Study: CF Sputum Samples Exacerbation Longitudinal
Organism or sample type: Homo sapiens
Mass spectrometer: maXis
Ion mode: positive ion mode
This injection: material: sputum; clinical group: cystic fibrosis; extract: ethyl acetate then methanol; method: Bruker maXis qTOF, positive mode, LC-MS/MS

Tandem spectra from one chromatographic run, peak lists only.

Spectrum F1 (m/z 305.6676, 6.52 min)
ms2 = {121.0167: 385, 132.1013: 311, 161.0698: 570, 162.9392: 348, 165.0495: 637, 167.0524: 496, 173.0184: 407, 183.1118: 348, 184.0739: 1000, 186.1487: 393, 190.9776: 459, 195.0280: 311, 198.9662: 452, 201.1623: 496, 201.8884: 437, 203.8926: 533, 206.9389: 326, 212.2395: 496, 228.0264: 452, 234.9178: 489, 237.8737: 319, 244.9111: 400, 244.9360: 333, 245.8918: 541, 246.0555: 467, 248.9328: 311, 251.8900: 422, 252.9320: 437, 256.9309: 355, 260.9179: 341, 267.9503: 504, 269.9225: 489, 275.2181: 385, 277.9321: 496, 280.9381: 607, 296.0621: 511}

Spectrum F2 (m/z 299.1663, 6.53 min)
ms2 = {110.0250: 344, 121.9732: 444, 140.9223: 411, 158.9295: 609, 159.0806: 278, 166.0661: 305, 170.9643: 278, 184.8936: 384, 186.9233: 411, 194.9106: 1000, 196.9086: 384, 197.0874: 351, 198.9722: 384, 200.0883: 437, 203.9125: 331, 204.9369: 377, 208.9363: 298, 210.9694: 404, 212.9192: 278, 213.9340: 523, 214.9196: 596, 216.9486: 430, 219.9135: 404, 224.9475: 404, 229.0765: 305, 230.9251: 285, 231.9046: 324, 231.9501: 517, 232.8663: 537, 234.9398: 305, 240.9129: 305, 249.1747: 305, 252.9145: 391, 260.9179: 384, 270.8936: 417, 295.0254: 305}

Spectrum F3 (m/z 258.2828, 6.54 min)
ms2 = {118.0748: 235, 118.9175: 225, 133.8984: 170, 136.9299: 135, 140.9625: 148, 142.9852: 219, 159.0278: 180, 162.9494: 145, 164.9293: 164, 182.9207: 174, 192.9436: 219, 194.9086: 129, 196.9729: 145, 198.9224: 469, 200.9286: 357, 202.9332: 183, 211.9649: 180, 212.9280: 119, 214.1000: 64, 216.9340: 170, 218.9421: 293, 221.9309: 141, 222.9877: 106, 229.0765: 109, 229.9388: 145, 230.0293: 158, 230.9348: 366, 234.9462: 283, 235.9377: 80, 236.9528: 1000, 238.8784: 129, 252.9510: 122, 254.9576: 389}

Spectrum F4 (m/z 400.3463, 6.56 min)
ms2 = {104.1071: 298, 124.0746: 293, 124.9995: 260, 135.0801: 317, 163.0180: 236, 166.0661: 293, 177.0945: 336, 180.9572: 303, 184.0799: 404, 204.9597: 289, 233.0182: 264, 247.0649: 245, 274.8913: 245, 279.8632: 293, 281.1753: 264, 282.1819: 264, 283.2594: 284, 295.1895: 303, 302.9029: 264, 308.8829: 245, 313.2092: 351, 316.8693: 351, 321.2151: 721, 321.3987: 284, 328.8845: 269, 331.2209: 264, 332.2279: 409, 339.2263: 1000, 340.9065: 245, 341.1858: 442, 347.0076: 250, 349.8682: 245, 357.8497: 327, 359.1988: 274, 359.8811: 260, 391.1365: 289}

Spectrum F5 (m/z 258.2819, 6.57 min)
ms2 = {101.9537: 333, 106.9818: 463, 118.9219: 488, 128.9250: 471, 138.9940: 455, 145.1087: 244, 146.9509: 268, 147.0836: 593, 170.9617: 447, 176.9330: 423, 180.9289: 431, 182.9325: 521, 194.9086: 333, 198.9248: 455, 200.9296: 1000, 201.2442: 65, 201.9280: 325, 209.0457: 374, 211.0185: 276, 216.9316: 593, 217.2536: 252, 218.9394: 521, 220.2412: 163, 227.9844: 415, 229.9448: 406, 234.9419: 708, 235.9469: 317, 236.9514: 837, 237.9473: 138, 252.9525: 789, 253.9600: 561, 254.9581: 350}

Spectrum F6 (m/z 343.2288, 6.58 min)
ms2 = {104.1152: 648, 116.0057: 774, 118.9220: 803, 122.0787: 366, 131.0079: 817, 136.9299: 549, 137.0021: 873, 153.0024: 423, 158.9350: 1000, 161.9640: 774, 180.9690: 789, 197.9769: 690, 203.0438: 845, 214.0417: 930, 216.9252: 535, 222.0288: 789, 228.2158: 732, 230.1531: 789, 230.9388: 605, 232.9423: 817, 234.8964: 718, 236.8924: 408, 237.9320: 380, 240.8882: 831, 244.9267: 620, 262.9310: 605, 273.8825: 873, 273.9155: 761, 276.9145: 690, 286.3190: 718, 287.9546: 718, 293.0529: 803, 301.2072: 408, 313.2027: 605, 323.2281: 648, 341.1858: 507}

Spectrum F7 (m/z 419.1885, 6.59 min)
ms2 = {112.9945: 361, 149.0306: 470, 162.1045: 319, 203.0381: 313, 222.9134: 289, 238.8754: 307, 241.1323: 392, 266.8665: 271, 271.0770: 446, 279.0879: 367, 288.1877: 404, 295.2011: 398, 296.8743: 277, 300.8377: 536, 303.8935: 428, 310.9175: 307, 316.8551: 404, 317.2059: 349, 320.8994: 301, 324.8690: 295, 329.2058: 404, 335.8216: 458, 336.8837: 307, 339.2296: 1000, 340.1352: 355, 340.8881: 289, 342.2011: 343, 343.2033: 313, 343.8746: 277, 346.8445: 325, 353.8701: 458, 358.2414: 325, 372.8752: 380, 380.9077: 301, 386.8541: 512, 419.1898: 632}

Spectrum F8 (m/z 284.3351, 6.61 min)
ms2 = {98.9755: 516, 100.9934: 677, 107.0806: 344, 114.9172: 323, 118.9219: 796, 119.0196: 430, 136.9392: 430, 146.9751: 516, 158.9325: 527, 168.9251: 409, 169.0881: 366, 176.9357: 409, 180.9075: 409, 188.9778: 645, 198.9217: 1000, 204.9910: 538, 206.8845: 409, 212.9280: 591, 216.9926: 538, 223.9189: 430, 224.8971: 796, 226.9109: 774, 227.8912: 667, 230.9358: 645, 234.9330: 376, 236.9077: 355, 241.1972: 419, 244.9241: 409, 252.9493: 312, 256.0321: 602, 257.8856: 441, 262.9294: 624, 268.8795: 387, 269.9286: 634, 270.9230: 763, 272.8967: 624}

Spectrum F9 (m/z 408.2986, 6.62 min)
ms2 = {95.0843: 563, 125.0008: 505, 129.1059: 524, 135.1240: 573, 136.0516: 689, 149.1364: 485, 199.0986: 563, 203.1799: 543, 225.0759: 524, 242.9312: 583, 248.2393: 495, 267.2308: 524, 292.8962: 903, 293.1653: 515, 293.7484: 515, 295.1967: 680, 313.2046: 631, 314.2214: 563, 319.8949: 573, 323.2281: 476, 331.2208: 932, 332.2061: 883, 336.8764: 650, 342.2011: 553, 345.0233: 466, 347.1411: 466, 348.1430: 718, 350.8740: 602, 352.8667: 456, 359.2554: 476, 359.8781: 787, 376.2879: 524, 377.7834: 689, 388.9001: 1000, 392.8781: 466, 406.1882: 485}

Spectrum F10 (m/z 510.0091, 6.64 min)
ms2 = {104.1071: 211, 174.1091: 171, 177.1151: 196, 184.0745: 287, 301.1174: 193, 308.8889: 207, 331.2274: 193, 340.3078: 193, 356.8490: 185, 358.9008: 156, 365.7081: 233, 369.1185: 284, 369.9870: 222, 380.8571: 167, 381.2806: 207, 400.9149: 207, 409.7981: 185, 410.1366: 207, 415.9529: 189, 424.8361: 196, 435.2777: 175, 462.8351: 185, 463.6875: 196, 469.2708: 342, 470.2822: 196, 472.7351: 185, 478.3276: 207, 482.9979: 196, 485.2838: 193, 485.8188: 178, 488.1113: 189, 489.1949: 160, 505.3831: 167, 507.3133: 182, 508.2281: 185, 508.3820: 1000}

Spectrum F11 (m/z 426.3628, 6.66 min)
ms2 = {85.0292: 269, 91.0526: 251, 110.1064: 274, 121.1031: 288, 135.1171: 279, 151.1470: 237, 162.9468: 461, 165.1594: 242, 177.1767: 269, 183.1172: 306, 213.9224: 265, 228.1376: 315, 236.9139: 283, 237.1498: 260, 242.9281: 242, 247.2432: 311, 252.9208: 283, 256.9405: 274, 261.2137: 242, 266.2589: 265, 305.8916: 292, 310.2944: 251, 321.2224: 525, 321.3952: 251, 334.0332: 288, 338.2183: 311, 339.2242: 347, 343.1922: 260, 355.2304: 279, 357.8836: 274, 368.8418: 283, 376.7938: 256, 382.4084: 265, 402.1831: 311, 419.2512: 260, 426.3665: 1000}

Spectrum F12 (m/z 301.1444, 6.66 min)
ms2 = {97.9920: 243, 118.9252: 270, 136.9306: 1000, 141.0712: 203, 143.9459: 212, 145.1039: 208, 154.9462: 270, 161.1354: 212, 162.9490: 288, 184.0799: 261, 188.0269: 212, 192.9629: 190, 194.9102: 243, 194.9391: 234, 198.9694: 177, 210.9723: 217, 212.9190: 230, 214.9237: 327, 221.9309: 234, 228.9831: 270, 230.9358: 655, 236.9353: 221, 239.9408: 239, 240.9036: 310, 250.9213: 261, 252.9335: 195, 256.9405: 248, 259.9255: 212, 260.9062: 203, 262.9074: 248, 267.9144: 234, 274.9012: 208, 278.9317: 265, 279.9297: 239, 286.9828: 243, 298.9146: 203}
